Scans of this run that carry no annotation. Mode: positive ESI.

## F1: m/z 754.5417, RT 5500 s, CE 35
mz,intensity
737.7408,100
609.9778,89
723.5923,75
679.6782,69
579.2999,66
634.6352,65
404.3330,64
694.9010,60
500.7112,60
696.0353,54
445.2576,51
663.9549,50
421.3083,47
631.4311,47
502.6870,47
558.4471,47
559.4249,47
712.8426,44
213.1138,44
721.8256,44
749.1185,44
333.2839,41
625.3586,41
711.4774,38
560.6069,38
707.8365,37
389.2646,35
440.6854,35

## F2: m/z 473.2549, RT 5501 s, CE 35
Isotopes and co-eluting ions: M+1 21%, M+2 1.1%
mz,intensity
340.3749,100
314.2340,97
193.1378,88
315.2092,74
296.2371,70
273.1710,69
247.1238,68
297.3343,61
287.1581,60
218.2273,52
226.0714,49
245.1383,49
363.3300,45
353.2906,44
255.2096,44
243.0624,41
249.1523,41
244.1720,41
217.0486,40
339.3526,39
194.1519,38
246.1437,38
199.1312,38
227.1951,35
203.1945,35
286.1396,35
274.0473,32
316.3577,32

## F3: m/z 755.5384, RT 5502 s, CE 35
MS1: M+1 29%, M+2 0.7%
mz,intensity
737.3365,100
585.7290,22
483.1703,20
625.8028,20
519.4310,18
715.2469,18
627.4382,16
621.8407,16
433.4835,16
695.5466,14
289.1725,13
474.5576,13
736.1683,12
691.3292,11
609.2401,10
571.5732,10
678.3621,10
495.5627,10
499.5862,9
694.5648,9
626.6291,9
477.5679,9
679.5269,8
707.1306,8
660.7341,7
559.5706,7
608.0698,7
593.2608,6

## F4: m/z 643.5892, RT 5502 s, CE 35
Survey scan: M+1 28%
mz,intensity
625.4707,100
599.3293,39
576.5145,37
600.4567,34
611.3564,31
461.3269,28
520.4469,28
417.3810,26
194.1749,26
297.1285,26
316.2695,24
515.3850,24
347.2231,21
532.7385,20
322.3613,20
620.2017,18
602.4200,17
597.3570,17
328.2401,16
335.3591,16
615.7056,16
381.3785,16
584.7021,15
583.4399,13
566.1918,13
193.0848,12
523.3268,11
478.1760,10

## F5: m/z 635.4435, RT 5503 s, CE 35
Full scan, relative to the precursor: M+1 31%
mz,intensity
425.3658,100
617.6545,5

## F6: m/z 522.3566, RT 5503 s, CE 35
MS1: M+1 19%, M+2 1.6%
mz,intensity
505.5067,100
504.4948,42
184.0579,37

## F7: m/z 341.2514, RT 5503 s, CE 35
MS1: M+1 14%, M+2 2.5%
mz,intensity
323.2721,100
229.1054,26
247.0741,23
228.0336,13
305.3313,8
215.0719,8
191.1158,7
165.0626,6
167.0619,6
152.0125,5
175.0295,5
233.0720,4

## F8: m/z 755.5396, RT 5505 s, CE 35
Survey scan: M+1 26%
mz,intensity
737.4719,100
736.6567,58
497.5956,30
707.9636,21
691.0768,20
732.6763,18
499.4438,18
405.0529,17
526.1555,16
719.7526,15
718.6039,14
657.9039,11
501.3832,11
332.2457,10
723.4506,10
571.6566,10
389.2650,10
709.3188,10
710.6171,10
663.0436,9
361.2722,9
583.3731,9
607.5304,9
738.4771,9
289.2493,8
334.1346,8
530.4711,7
625.2941,6

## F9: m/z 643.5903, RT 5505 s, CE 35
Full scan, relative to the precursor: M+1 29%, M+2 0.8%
mz,intensity
625.3249,100
597.3243,39
604.8530,27
477.2947,26
515.4382,25
320.3339,24
467.7336,21
360.3324,19
411.2802,19
363.3651,18
487.1673,18
572.2356,17
512.1133,17
282.2376,16
520.4983,16
480.8192,15
611.8150,14
306.9997,14
530.2797,14
626.1658,12
453.1476,12
567.1727,11
447.3707,11
601.8215,11
429.2576,10
349.4095,10
547.2503,10
326.8155,9

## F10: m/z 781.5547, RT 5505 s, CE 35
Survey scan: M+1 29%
mz,intensity
763.4988,100
762.8726,62
597.6020,46
745.3780,39
315.0842,32
501.3177,30
721.5612,29
399.2182,27
570.5914,26
698.5361,25
531.5709,23
705.2598,23
724.4385,23
720.8000,23
637.5265,23
500.6683,22
696.3753,22
726.9255,20
522.6650,19
749.7762,19
611.1689,17
632.2113,17
282.2635,16
727.5436,15
729.9954,14
734.9291,13
695.5455,13
652.5994,12

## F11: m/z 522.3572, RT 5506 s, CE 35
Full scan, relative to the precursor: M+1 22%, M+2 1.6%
mz,intensity
505.4056,100
504.4578,92
184.0884,53
185.0447,6

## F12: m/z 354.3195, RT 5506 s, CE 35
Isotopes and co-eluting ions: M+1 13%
mz,intensity
313.2834,100
331.1153,44
336.3372,11
295.1984,6

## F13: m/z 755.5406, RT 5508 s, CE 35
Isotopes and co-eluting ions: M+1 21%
mz,intensity
737.5469,100
711.1291,24
682.6909,22
502.6978,20
714.3603,19
557.2784,19
333.2948,19
551.6696,18
663.5351,18
526.2595,17
582.1969,17
712.0839,16
571.3362,16
404.2664,15
720.7700,15
496.0673,15
525.4523,15
434.2601,14
601.4420,13
608.7375,13
563.5638,13
739.2897,13
657.4526,13
676.5439,13
619.0776,12
428.4255,12
626.3340,12
370.2436,12

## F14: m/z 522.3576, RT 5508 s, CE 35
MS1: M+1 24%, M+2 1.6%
mz,intensity
505.5081,100
504.4291,29
184.0205,29
184.9527,9

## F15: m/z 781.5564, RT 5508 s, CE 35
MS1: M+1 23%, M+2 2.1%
mz,intensity
763.4244,100
719.6318,25
767.0978,19
564.0048,18
663.3829,18
685.3869,18
330.2898,15
738.2023,15
731.5503,14
586.4950,14
676.5837,13
705.3309,13
594.8506,13
686.3755,13
565.6172,11
593.3694,11
385.3339,10
580.5080,10
619.0945,10
416.0247,10
649.4066,9
705.9482,9
619.6989,9
624.2242,7

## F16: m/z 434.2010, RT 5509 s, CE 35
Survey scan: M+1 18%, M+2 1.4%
mz,intensity
374.2327,100
416.3465,23
296.1886,5

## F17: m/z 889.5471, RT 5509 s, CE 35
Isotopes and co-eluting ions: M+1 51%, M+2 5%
mz,intensity
611.4377,100
551.4574,46
610.3043,17
861.7299,17
550.5480,7

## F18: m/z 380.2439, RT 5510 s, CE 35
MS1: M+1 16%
mz,intensity
345.0777,100
362.7055,83
334.2648,65
370.8072,59
363.3529,57
361.8036,56
348.2812,26
349.4145,20
192.9194,18
116.9715,16
210.8633,15
366.0231,15
195.0710,14
200.0440,14
337.8049,14
344.2507,14
307.8918,13
320.1205,12
234.1058,9
323.1962,9
303.2362,9

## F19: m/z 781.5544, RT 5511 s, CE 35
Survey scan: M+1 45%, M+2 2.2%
mz,intensity
763.3795,100
762.6057,58
665.1574,43
501.2197,32
735.5417,31
652.3015,29
591.4700,28
720.7886,28
576.4733,27
439.1218,27
570.8559,24
520.5055,22
444.1296,22
745.4513,22
597.2078,22
539.1615,21
701.6182,21
718.5363,21
641.5663,19
403.2999,19
548.9969,19
495.4438,19
410.3131,18
678.4209,17
603.4630,15
281.2474,15
629.4802,13
721.8674,13

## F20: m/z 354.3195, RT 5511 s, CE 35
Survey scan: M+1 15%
mz,intensity
313.2226,100
331.1444,44
336.3739,11
295.3015,4

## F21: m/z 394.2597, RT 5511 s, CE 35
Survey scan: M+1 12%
mz,intensity
243.2090,100
225.2501,82
376.3178,61
348.2879,33
303.2420,28
359.0438,27
363.3368,25
385.3079,24
345.2696,19
299.2968,16
131.0800,14
334.1079,14
304.3699,12
366.9781,10
308.3509,8
198.1067,8
154.9709,7
169.0396,7
333.3521,6
195.9096,6
358.1103,6
170.9282,6
317.3119,6
284.8065,6
158.9860,5
375.1493,5
193.9044,5
281.0459,5

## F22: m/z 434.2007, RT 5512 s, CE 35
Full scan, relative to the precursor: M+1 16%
mz,intensity
374.2913,100
416.3159,20

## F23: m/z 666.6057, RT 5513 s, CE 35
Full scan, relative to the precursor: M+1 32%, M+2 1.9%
mz,intensity
648.3708,100
620.1065,41
635.0650,28
608.5854,26
641.7910,24
606.8071,23
536.1813,23
649.3986,22
527.1890,20
427.3964,20
450.5237,20
290.2090,19
417.6653,18
599.4670,16
539.2579,15
656.9189,13
502.6659,13
503.5201,13
331.1959,12
322.3335,12
630.9766,12
470.3030,12
588.3795,12
601.5292,11
638.6155,11
591.4553,11
425.9739,10
514.2115,10

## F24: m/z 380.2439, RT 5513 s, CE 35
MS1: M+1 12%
mz,intensity
362.2175,100
345.1450,84
363.0478,45
261.2424,32
243.1465,21
334.0984,20
348.3164,20
225.2137,17
361.3163,16
200.1169,15
296.2686,14
320.9979,14
194.2460,14
293.3477,14
370.8156,14
253.2609,10
295.2020,9
373.2598,8
290.3219,8
165.1161,8
157.9477,8
232.1266,8
306.1010,7
350.1643,7
245.0159,7
331.1284,7
366.4359,5
140.9272,5

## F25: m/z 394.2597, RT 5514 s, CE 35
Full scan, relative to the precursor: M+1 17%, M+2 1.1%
mz,intensity
225.0810,100
243.2196,83
376.1120,58
302.7314,28
353.3636,25
299.1214,21
359.1458,18
169.0471,15
161.1850,12
145.1074,12
362.9559,12
334.4027,11
149.0115,10
143.1293,10
375.1410,10
361.8812,10
317.2786,10
147.0146,9
261.0549,9
155.0307,8
211.0589,6
380.0878,5
197.0164,5
332.8504,5
379.1936,5
249.2375,5
345.3124,5
200.8073,5

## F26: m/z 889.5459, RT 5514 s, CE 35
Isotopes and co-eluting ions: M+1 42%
mz,intensity
611.3393,100
551.4023,45
610.5156,23
861.7242,21
550.6720,11
609.5988,5

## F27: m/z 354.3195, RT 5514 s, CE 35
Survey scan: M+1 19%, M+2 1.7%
mz,intensity
313.2845,100
331.0728,51
336.3211,16
295.2193,9

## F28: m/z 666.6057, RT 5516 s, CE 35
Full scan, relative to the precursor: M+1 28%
mz,intensity
648.7183,100
649.5638,65
631.3428,26
597.9014,25
463.9507,23
630.1481,22
367.1993,19
486.9639,19
620.1602,19
287.1067,16
537.4625,16
605.9474,16
612.3759,16
518.6512,16
311.7333,15
278.8864,15
344.0201,14
608.6075,14
339.3258,13
462.1373,13
643.7917,12
628.7322,12
336.2205,12
576.5901,11
579.9421,11
604.6063,11
308.3423,9
544.7263,9

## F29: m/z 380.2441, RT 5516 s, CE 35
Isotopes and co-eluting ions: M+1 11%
mz,intensity
362.3030,100
334.2726,88
363.1730,69
370.6705,52
344.9857,50
371.8831,24
357.8634,20
310.3684,19
307.9904,15
204.9478,15
250.9503,13
188.1257,12
142.1516,10
343.2747,9
210.1380,8
312.1028,8
261.8055,8

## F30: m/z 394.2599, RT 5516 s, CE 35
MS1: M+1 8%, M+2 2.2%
mz,intensity
243.2042,100
225.1262,93
376.3841,69
348.2886,59
358.8562,36
362.8489,20
345.3045,20
336.3273,18
155.1510,17
302.8415,16
118.9049,11
299.2305,9
298.2424,8
337.1816,8
379.3629,8
140.9974,7
334.3329,7
196.2102,7
344.3243,6
296.2847,6
142.8823,6
197.8724,6
116.0512,6
131.1333,6
347.2776,5
128.9824,5
282.2791,5
215.0835,5

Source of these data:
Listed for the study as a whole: Petroselinum crispum, blank sample
MS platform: LTQ-FT (Thermo Fisher Scientific)
This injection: treatment: cultivation shelf grown; cultivar: Paramount; tissue: root; organism: Petroselinum crispum
Data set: LC-MS analysis of parsley
